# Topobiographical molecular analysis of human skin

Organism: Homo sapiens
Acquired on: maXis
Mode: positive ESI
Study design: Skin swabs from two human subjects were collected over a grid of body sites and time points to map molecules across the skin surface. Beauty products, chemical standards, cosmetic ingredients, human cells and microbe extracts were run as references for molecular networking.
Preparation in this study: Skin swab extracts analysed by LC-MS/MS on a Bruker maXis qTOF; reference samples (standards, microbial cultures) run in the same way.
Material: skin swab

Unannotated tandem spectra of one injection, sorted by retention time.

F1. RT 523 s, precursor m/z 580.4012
115.070 (1101), 115.107 (1730), 117.089 (1478)
173.151 (2609), 175.130 (1101), 231.195 (2170)
233.171 (1132), 243.173 (1446), 269.717 (1604)
272.698 (1730), 289.239 (943), 299.242 (1416)
330.238 (943), 359.757 (1194), 365.134 (943)
537.582 (943), 568.931 (6760), 569.431 (3773)
569.933 (1226), 571.410 (3521), 571.911 (2389)
572.405 (1226), 573.853 (880), 577.443 (10000)
577.947 (9655), 578.445 (5000)

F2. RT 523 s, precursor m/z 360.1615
105.032 (3008), 106.035 (285), 107.039 (243)
163.073 (10000), 164.076 (1650)

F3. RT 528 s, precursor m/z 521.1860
105.028 (9655), 123.112 (7241), 139.073 (7241)
139.108 (7931), 145.118 (8966), 173.098 (7931)
175.011 (7931), 177.089 (7586), 177.113 (6552)
179.092 (8621), 233.173 (6897), 322.185 (6897)
338.104 (6552), 353.274 (8276), 354.066 (7241)
365.134 (8276), 366.135 (6552), 375.399 (6552)
378.147 (6897), 379.191 (8621), 442.351 (10000)
459.376 (6552), 478.838 (7241), 498.358 (6552)
506.254 (6897), 519.500 (7241)

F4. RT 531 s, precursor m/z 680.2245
337.103 (5532), 338.108 (823), 339.110 (236)
365.134 (10000), 366.137 (2336), 367.137 (436)
551.324 (200)

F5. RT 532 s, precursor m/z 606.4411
99.048 (1819), 117.092 (1888), 120.988 (1678)
173.152 (3217), 192.113 (1678), 263.118 (1469)
267.152 (3357), 269.729 (2098), 283.252 (1469)
284.270 (1469), 290.170 (1539), 295.228 (1469)
301.208 (1539), 310.194 (1539), 337.100 (3078)
365.139 (10000), 366.136 (3287), 372.224 (1539)
405.317 (2797), 427.306 (1678), 442.305 (1539)
492.897 (1609), 597.894 (1888), 597.953 (7066)
598.453 (3287), 598.971 (2238), 600.931 (1749)
601.426 (1539)

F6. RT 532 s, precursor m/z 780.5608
115.074 (1648), 115.111 (2142), 118.093 (1208)
173.151 (3186), 185.115 (1373), 207.065 (2252)
212.180 (1428), 231.194 (1428), 233.177 (1263)
235.095 (1263), 243.092 (1373), 253.070 (3407)
299.737 (1208), 301.146 (1483), 313.273 (1373)
337.099 (3681), 350.905 (1319), 361.890 (1263)
365.131 (10000), 366.134 (2087), 424.377 (1263)
564.361 (1538), 699.096 (1593), 772.044 (1319)
772.590 (1428), 773.095 (1263), 775.557 (1373)
778.675 (1648)

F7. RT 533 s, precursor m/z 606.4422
117.088 (2358), 173.151 (4473), 174.157 (4473)
175.135 (2684), 231.191 (3984), 232.196 (2196)
249.195 (2114), 261.114 (3090), 265.138 (3090)
269.718 (3414), 290.732 (2114), 298.743 (2114)
299.234 (2277), 332.200 (2114), 337.105 (4959)
359.274 (2114), 365.136 (6424), 385.797 (2684)
417.293 (2196), 446.324 (2277), 521.214 (3741)
522.217 (3009), 597.949 (10000), 598.456 (7888)
598.951 (3252), 600.431 (4635), 600.936 (3009)
604.548 (2277)

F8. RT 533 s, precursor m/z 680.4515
307.105 (277), 327.076 (708), 337.103 (5640)
338.104 (1009), 365.134 (10000), 366.137 (2942)
367.136 (330), 368.147 (234), 383.140 (531)
384.143 (277), 439.200 (794), 440.197 (340)
495.259 (273), 496.264 (378), 607.391 (225)
663.450 (1559), 664.448 (560), 665.463 (363)

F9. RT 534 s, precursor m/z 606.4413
108.084 (754), 115.112 (1652), 173.150 (2058)
175.128 (841), 227.206 (754), 231.193 (1160)
233.171 (1044), 241.199 (725), 267.163 (783)
270.215 (1362), 293.236 (754), 301.216 (754)
337.099 (1102), 365.133 (3015), 365.792 (754)
366.139 (1478), 386.802 (870), 388.265 (870)
483.872 (783), 521.212 (1044), 563.031 (783)
597.953 (10000), 598.452 (6173), 598.957 (3015)
599.449 (2579), 600.428 (3043), 600.933 (1536)
604.560 (841)

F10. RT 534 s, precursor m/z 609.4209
115.110 (592), 117.088 (683), 173.152 (729)
175.131 (615), 231.193 (797), 233.172 (752)
239.090 (592), 243.173 (911), 267.152 (774)
269.717 (865), 298.744 (706), 299.269 (638)
369.257 (706), 405.322 (661), 446.303 (615)
541.419 (729), 597.952 (3189), 598.454 (2915)
598.954 (1730), 600.429 (1025), 600.932 (1480)
601.431 (843), 601.934 (592), 606.467 (10000)
606.966 (8224), 607.355 (752), 607.405 (1344)
607.470 (4602)

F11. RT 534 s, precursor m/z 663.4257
133.085 (1439), 148.120 (1583), 153.989 (1583)
186.120 (1799), 187.112 (1439), 215.027 (1726)
272.183 (1871), 283.255 (1439), 307.117 (1583)
311.305 (1655), 327.078 (6762), 328.079 (5611)
330.243 (1583), 335.186 (1511), 337.107 (3453)
338.235 (1511), 351.117 (1583), 359.263 (1583)
365.134 (3742), 366.145 (1439), 383.140 (10000)
439.199 (4747), 444.918 (1511), 552.334 (1799)
582.332 (1799), 607.390 (4747), 608.391 (5755)
660.611 (1655)

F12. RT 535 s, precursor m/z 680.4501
251.044 (442), 307.108 (225), 327.076 (860)
328.077 (264), 337.102 (5610), 338.106 (1246)
365.133 (10000), 366.136 (1948), 367.139 (461)
383.138 (2072), 384.140 (572), 385.146 (253)
439.202 (1464), 440.207 (272), 495.262 (682)
496.268 (264), 607.385 (414), 663.449 (4272)
664.456 (1918), 665.458 (525)

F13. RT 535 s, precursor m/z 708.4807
327.076 (480), 365.134 (10000), 366.136 (2764)
367.139 (298), 383.138 (891), 384.140 (229)
439.202 (1116), 440.200 (402), 495.266 (817)
496.263 (381), 663.451 (2070), 664.455 (662)

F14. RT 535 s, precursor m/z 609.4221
115.110 (2071), 153.112 (773), 156.103 (718)
173.151 (2210), 214.150 (1270), 215.147 (773)
231.191 (1492), 233.172 (1823), 270.722 (1409)
273.196 (718), 298.736 (1768), 299.255 (718)
302.715 (718), 336.764 (884), 366.138 (828)
377.188 (1132), 378.197 (1298), 429.277 (773)
597.955 (2984), 598.457 (2181), 598.949 (2210)
599.465 (773), 600.429 (2707), 600.933 (912)
601.430 (1325), 606.466 (10000), 606.967 (9115)
607.463 (6489)

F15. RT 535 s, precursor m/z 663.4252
117.090 (1117), 148.118 (1489), 175.132 (1117)
176.141 (1276), 189.091 (1170), 192.116 (1436)
204.154 (1117), 215.141 (1489), 251.047 (2924)
265.970 (1170), 301.212 (1330), 307.104 (4149)
310.279 (1223), 327.074 (6060), 328.084 (1861)
337.101 (2819), 349.190 (1170), 353.072 (1914)
365.131 (2446), 383.139 (10000), 384.140 (1754)
385.152 (2287), 439.199 (6171), 495.263 (2393)
551.323 (1754), 607.387 (2607), 608.383 (2500)
660.613 (1861)

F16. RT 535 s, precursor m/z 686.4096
116.066 (5678), 173.151 (9736), 185.080 (5947)
186.131 (5678), 209.118 (5947), 214.150 (5947)
243.178 (5947), 251.189 (5405), 284.907 (5678)
309.221 (6216), 319.742 (5405), 329.082 (10000)
347.172 (5947), 353.046 (5678), 365.138 (10000)
368.764 (5678), 384.143 (8652), 391.252 (6758)
497.254 (5678), 536.365 (5678), 572.329 (5405)
580.314 (5678), 623.926 (5678), 665.463 (7568)
667.464 (6489), 673.549 (6216), 683.544 (5947)
684.634 (6758)

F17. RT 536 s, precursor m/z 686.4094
117.086 (4209), 177.087 (4385), 188.101 (4561)
210.111 (5615), 213.220 (3683), 232.120 (3859)
233.170 (3859), 271.233 (3683), 272.698 (4911)
295.222 (3859), 297.888 (4035), 301.730 (4209)
302.206 (4035), 302.718 (4385), 330.239 (4035)
331.737 (3859), 365.123 (4035), 366.131 (4737)
385.235 (4209), 393.351 (4035), 441.213 (6141)
450.070 (3859), 474.363 (5089), 530.364 (4035)
665.460 (6141), 666.460 (6840), 667.473 (10000)
671.399 (5263)

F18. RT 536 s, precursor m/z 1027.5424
97.007 (210), 150.972 (240), 239.056 (229)
343.162 (210), 361.229 (240), 364.398 (210)
365.134 (10000), 366.135 (2566), 367.143 (638)
368.134 (339), 406.195 (249), 439.195 (329)
495.263 (229), 496.264 (609), 664.449 (409)
685.434 (1288), 686.439 (638), 687.441 (260)
710.056 (210), 887.530 (210), 890.862 (229)
992.843 (220)

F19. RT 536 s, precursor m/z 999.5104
184.894 (279), 189.127 (306), 216.917 (265)
285.838 (293), 304.933 (334), 309.270 (265)
336.005 (446), 337.102 (10000), 338.103 (2312)
339.112 (362), 347.272 (376), 365.131 (362)
378.274 (362), 418.728 (362), 435.263 (265)
440.196 (265), 441.214 (306), 495.270 (599)
496.275 (279), 501.991 (293), 520.888 (306)
535.988 (293), 638.085 (279), 663.450 (474)
685.434 (2325), 686.438 (613), 687.438 (279)
947.859 (279)

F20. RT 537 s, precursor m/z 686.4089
117.090 (6774), 141.078 (6774), 142.116 (8067)
149.136 (6774), 159.134 (7096), 171.028 (7096)
173.096 (8067), 173.151 (9029), 185.137 (7741)
197.105 (7096), 221.143 (6774), 227.122 (10000)
241.130 (7418), 243.162 (7741), 251.053 (7096)
282.259 (8067), 301.219 (10000), 301.716 (8711)
307.179 (7418), 313.308 (7418), 327.078 (6774)
339.183 (7096), 354.897 (7418), 397.217 (7096)
497.276 (7096), 635.531 (7418), 657.077 (7096)
665.446 (9356)

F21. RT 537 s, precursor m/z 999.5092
273.974 (420), 277.914 (363), 279.151 (382)
288.962 (382), 300.060 (401), 323.135 (420)
333.194 (363), 337.102 (10000), 338.106 (3835)
339.107 (744), 340.109 (267), 349.264 (687)
495.261 (496), 504.136 (420), 559.348 (382)
623.539 (363), 659.490 (382), 663.430 (286)
685.437 (2100), 686.244 (363), 686.431 (1375)
687.440 (649), 804.350 (477), 807.562 (477)
857.592 (363), 928.651 (420), 997.258 (439)

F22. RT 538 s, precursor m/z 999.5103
137.127 (211), 336.186 (340), 337.102 (10000)
338.104 (2314), 339.108 (744), 340.110 (294)
350.171 (220), 381.099 (239), 414.831 (257)
476.996 (202), 680.554 (211), 685.429 (1377)
686.440 (670), 687.449 (202), 864.125 (220)

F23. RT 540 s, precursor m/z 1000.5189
299.049 (382), 336.209 (403), 337.103 (10000)
337.991 (463), 338.106 (2576), 339.107 (563)
356.769 (463), 496.261 (403), 515.855 (382)
516.916 (382), 577.765 (403), 601.453 (423)
615.479 (463), 685.440 (1469), 685.943 (463)
686.436 (543), 703.451 (362), 860.401 (503)
998.781 (382)

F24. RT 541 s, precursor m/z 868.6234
115.106 (5555), 117.087 (4691), 118.090 (2716)
132.098 (3332), 142.949 (2591), 173.152 (7282)
174.154 (2591), 221.143 (2716), 226.952 (2591)
231.189 (10000), 233.177 (2591), 291.215 (5182)
297.274 (2716), 311.221 (3332), 319.909 (2961)
331.248 (3209), 364.281 (2716), 365.134 (2961)
411.284 (3457), 412.991 (3209), 465.262 (2716)
482.360 (3702), 491.820 (3086), 547.320 (2716)
814.600 (2839), 863.745 (3457), 865.160 (3825)
866.190 (2716)

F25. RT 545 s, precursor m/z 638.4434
115.074 (1008), 115.110 (1491), 117.088 (4073)
151.109 (967), 173.152 (1371), 298.738 (1129)
301.716 (1210), 315.192 (887), 325.195 (1008)
337.102 (1814), 365.144 (1491), 366.146 (967)
370.255 (927), 371.231 (1290), 385.187 (1088)
543.378 (1048), 619.193 (1048), 626.977 (2741)
627.473 (1976), 627.981 (1210), 628.476 (1088)
629.462 (1411), 633.798 (1048), 635.488 (10000)
635.564 (3146), 635.987 (6692), 636.490 (4194)
636.560 (2016)

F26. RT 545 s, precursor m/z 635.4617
115.111 (3584), 117.090 (5380), 173.150 (6699)
199.171 (2265), 269.716 (3964), 283.255 (4530)
291.211 (2265), 298.746 (2358), 327.749 (2831)
328.252 (2548), 330.243 (2548), 331.194 (2265)
337.102 (5849), 507.199 (2358), 531.679 (2358)
615.252 (2453), 626.971 (8777), 627.475 (10000)
627.972 (3114), 628.471 (3398), 629.438 (2358)
629.953 (3867), 632.420 (2736), 633.437 (4340)

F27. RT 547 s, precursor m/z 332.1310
105.031 (2189), 106.035 (408), 141.092 (493)
149.059 (10000), 150.062 (1888), 181.086 (536)
225.036 (493), 279.175 (493), 297.168 (536)

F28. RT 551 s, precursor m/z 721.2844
108.084 (3378), 141.111 (3514), 146.107 (3243)
186.118 (3378), 200.957 (3649), 206.133 (3108)
255.224 (7165), 273.181 (3243), 283.259 (3919)
337.100 (4459), 355.186 (3243), 365.135 (3784)
379.154 (4189), 381.107 (10000), 381.258 (5270)
383.112 (3514), 399.165 (3649), 409.270 (3649)
514.880 (3243), 545.361 (3514), 709.178 (3649)
715.854 (3243), 716.338 (3243), 717.355 (3649)
717.743 (3784), 718.661 (6895), 719.531 (3514)
719.642 (3514)

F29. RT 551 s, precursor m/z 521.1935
98.983 (10000), 105.027 (6000), 147.041 (4750)
173.156 (6000), 177.116 (4750), 178.091 (5250)
181.094 (5250), 214.095 (5000), 243.103 (5000)
243.169 (6745), 282.948 (3748), 291.862 (5000)
305.127 (5500), 319.799 (6245), 323.800 (4750)
325.333 (6000), 330.854 (5000), 338.101 (4750)
365.136 (3998), 477.303 (4248), 479.396 (5000)
487.404 (5500), 507.427 (4750), 519.373 (6000)

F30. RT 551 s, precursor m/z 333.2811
105.033 (4873), 106.031 (466), 129.991 (508)
149.058 (10000), 150.060 (1420), 151.070 (424)
153.122 (445), 184.896 (424), 225.146 (530)
251.123 (403), 251.148 (445), 269.866 (466)
297.206 (403)

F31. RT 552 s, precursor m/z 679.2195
233.170 (219), 337.103 (5273), 338.105 (1328)
339.108 (350), 365.133 (10000), 366.137 (2222)
367.139 (544), 663.449 (215)

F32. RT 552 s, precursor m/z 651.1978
105.073 (276), 137.092 (225), 159.134 (235)
169.112 (246), 173.156 (246), 175.126 (246)
177.142 (215), 219.137 (235), 226.943 (215)
250.150 (266), 256.265 (215), 273.191 (256)
277.910 (215), 283.279 (235), 304.287 (256)
308.896 (215), 313.195 (235), 313.864 (225)
324.289 (225), 337.102 (10000), 338.106 (2047)
339.106 (604), 361.235 (266), 365.133 (348)
388.791 (215), 615.577 (256), 648.491 (287)
649.549 (297)

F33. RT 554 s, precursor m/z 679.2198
283.263 (244), 337.103 (4822), 338.106 (1382)
339.107 (232), 365.133 (10000), 366.137 (2661)
367.139 (403)

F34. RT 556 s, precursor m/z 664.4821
108.080 (1231), 129.989 (1282), 173.152 (2257)
269.239 (1180), 270.709 (1436), 325.186 (2462)
337.100 (2872), 353.078 (2154), 365.132 (10000)
365.968 (1744), 366.134 (1898), 374.291 (1282)
621.412 (1488), 655.989 (1795), 656.495 (3899)
657.475 (1231), 658.474 (1385), 660.611 (2360)
661.522 (1436), 661.584 (1488), 661.826 (1334)
662.179 (1692), 662.456 (1231), 662.491 (1334)
662.572 (3078)

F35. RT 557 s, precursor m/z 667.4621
101.095 (712), 117.090 (1567), 173.152 (2107)
174.153 (1254), 175.124 (684), 219.172 (684)
227.098 (741), 231.192 (997), 298.740 (712)
325.168 (855), 330.735 (684), 357.784 (769)
365.134 (1111), 366.140 (1937), 414.819 (684)
481.697 (769), 655.995 (2393), 656.500 (1026)
657.484 (968), 658.480 (997), 658.978 (1709)
664.180 (684), 664.437 (684), 664.507 (9799)
665.010 (10000), 665.509 (6183), 665.575 (2905)

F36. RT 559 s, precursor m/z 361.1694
105.032 (2910), 106.034 (585), 163.074 (10000)
164.076 (1499), 192.941 (221), 221.114 (205)

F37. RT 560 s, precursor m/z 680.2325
337.103 (5552), 338.107 (975), 339.112 (205)
365.134 (10000), 366.136 (2307), 367.140 (693)
663.452 (220)

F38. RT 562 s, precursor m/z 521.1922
98.983 (10000), 105.030 (4567), 107.962 (4130)
237.167 (5000), 239.135 (3262), 245.110 (4783)
265.961 (4783), 287.959 (5000), 337.110 (4350)
365.133 (3262), 384.225 (4783), 429.174 (4130)
478.314 (4130), 479.395 (4783), 481.806 (4130)
519.451 (8260)

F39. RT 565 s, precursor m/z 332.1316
105.032 (1958), 105.055 (355), 149.058 (10000)
149.807 (284), 150.061 (1149), 267.152 (284)
295.183 (312), 297.168 (269), 313.185 (312)

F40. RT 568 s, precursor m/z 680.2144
337.102 (5317), 338.105 (714), 339.106 (236)
365.134 (10000), 366.137 (1730), 367.142 (310)

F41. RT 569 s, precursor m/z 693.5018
115.111 (3418), 124.078 (3039), 174.154 (3546)
255.230 (8101), 261.711 (3039), 281.245 (2785)
290.238 (2785), 295.258 (2785), 309.274 (4558)
345.936 (3797), 349.199 (3164), 355.212 (2659)
365.132 (10000), 381.112 (3292), 399.320 (2659)
400.959 (3292), 443.849 (3039), 503.336 (2785)
555.227 (2911), 601.428 (2785), 608.205 (3292)
623.387 (2785), 685.013 (2911), 685.505 (7976)
690.261 (3418), 690.599 (2911), 691.519 (3797)
691.864 (3039)

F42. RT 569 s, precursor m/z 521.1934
105.034 (2588), 209.155 (3059), 239.136 (6353)
240.140 (5061), 243.100 (3059), 253.134 (2588)
321.163 (5176), 333.859 (2471), 337.119 (2824)
352.898 (2824), 359.282 (2471), 365.137 (2471)
366.143 (4000), 367.136 (2236), 377.158 (2236)
377.192 (2824), 379.288 (10000), 382.104 (2824)
435.810 (2471), 437.194 (2353), 438.321 (2707)
474.879 (2236), 477.311 (2353), 493.056 (2236)
506.312 (2236), 518.273 (2236), 519.306 (2353)
519.452 (3176)

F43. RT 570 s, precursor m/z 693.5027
115.109 (9355), 117.088 (4947), 159.139 (3010)
173.154 (10000), 193.134 (2688), 263.202 (2473)
270.729 (3010), 283.257 (2688), 310.282 (2688)
337.106 (3873), 353.074 (3441), 365.135 (6346)
365.299 (2904), 368.688 (2688), 376.880 (2365)
381.109 (6130), 521.222 (3010), 526.261 (2473)
556.751 (2473), 570.419 (2796), 677.456 (2473)
685.015 (8604), 686.021 (4731), 688.022 (2796)
690.512 (3441), 690.841 (2796), 691.212 (2796)
691.513 (6237)

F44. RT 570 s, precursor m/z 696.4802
115.109 (1570), 117.092 (2116), 159.116 (819)
173.152 (3515), 175.132 (1058), 226.946 (819)
233.171 (1467), 249.151 (921), 299.252 (955)
308.715 (785), 309.283 (921), 335.095 (819)
353.077 (1399), 365.129 (1160), 381.129 (955)
383.120 (887), 447.296 (853), 488.598 (819)
496.332 (819), 685.017 (1638), 685.518 (1229)
693.531 (8156), 693.653 (1195), 694.032 (10000)
694.481 (1365), 694.533 (4980), 694.613 (1262)
694.892 (819)

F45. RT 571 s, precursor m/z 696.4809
107.964 (909), 115.112 (697), 116.113 (561)
117.091 (1212), 173.153 (939), 174.153 (637)
175.130 (606), 223.098 (439), 233.170 (697)
283.261 (651), 289.238 (606), 337.107 (939)
354.860 (409), 381.109 (545), 685.013 (591)
685.515 (1015), 686.013 (500), 687.998 (561)
688.043 (394), 693.528 (7319), 694.029 (10000)
694.531 (4182)

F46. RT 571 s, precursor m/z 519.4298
98.981 (1387), 105.033 (3723), 106.035 (1606)
125.132 (2043), 130.163 (2117), 137.131 (1825)
141.160 (1533), 177.088 (10000), 178.094 (2335)
206.104 (1533), 228.235 (1825), 239.136 (4744)
322.164 (1460), 334.997 (1825), 337.096 (1168)
353.853 (1460), 366.129 (1313), 377.196 (1678)
378.199 (1168), 379.297 (1460), 437.809 (1533)
443.468 (1970), 477.303 (949), 499.247 (1606)
517.291 (1241), 517.541 (1095), 519.437 (1241)

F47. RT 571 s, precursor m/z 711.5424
111.112 (276), 175.132 (265), 177.091 (265)
200.951 (265), 201.131 (265), 205.090 (253)
229.140 (276), 283.269 (299), 305.148 (253)
313.164 (265), 337.102 (483), 365.134 (10000)
366.137 (7617), 367.139 (2634), 368.147 (598)
369.208 (311), 377.190 (299), 523.455 (276)
530.910 (334), 547.385 (265), 707.568 (276)
707.615 (276), 708.589 (725), 709.064 (495)
709.542 (391), 709.593 (311), 709.893 (288)
710.006 (437)

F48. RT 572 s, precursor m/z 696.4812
115.109 (289), 117.091 (304), 173.150 (1095)
233.172 (540), 269.719 (312), 289.239 (274)
299.235 (312), 309.276 (236), 327.755 (297)
337.104 (327), 349.251 (236), 353.077 (586)
365.142 (251), 366.131 (472), 381.110 (418)
387.269 (289), 679.517 (304), 685.016 (806)
685.514 (1240), 686.022 (631), 687.502 (365)
688.001 (464), 693.204 (403), 693.528 (10000)
693.926 (243), 694.030 (7382), 694.531 (3612)
694.599 (403)

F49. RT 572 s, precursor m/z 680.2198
337.103 (5645), 338.105 (842), 365.134 (10000)
366.136 (2098), 367.141 (442)

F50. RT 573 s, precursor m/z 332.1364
96.970 (445), 104.886 (427), 105.032 (3540)
106.039 (712), 119.886 (445), 148.954 (463)
149.059 (10000), 150.061 (1832), 151.061 (249)
159.114 (374), 163.141 (409), 197.972 (356)
199.134 (338), 296.185 (463)

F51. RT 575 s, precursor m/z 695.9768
115.110 (753), 117.089 (1065), 173.153 (1400)
177.087 (521), 231.191 (498), 233.176 (498)
255.228 (336), 289.231 (393), 298.736 (417)
309.276 (868), 337.107 (382), 338.097 (463)
347.281 (405), 351.191 (336), 353.070 (336)
381.109 (590), 429.277 (753), 505.334 (347)
685.019 (753), 685.517 (671), 686.016 (671)
687.978 (475), 691.260 (370), 692.529 (417)
692.596 (347), 693.533 (10000), 693.665 (347)
694.031 (8970)
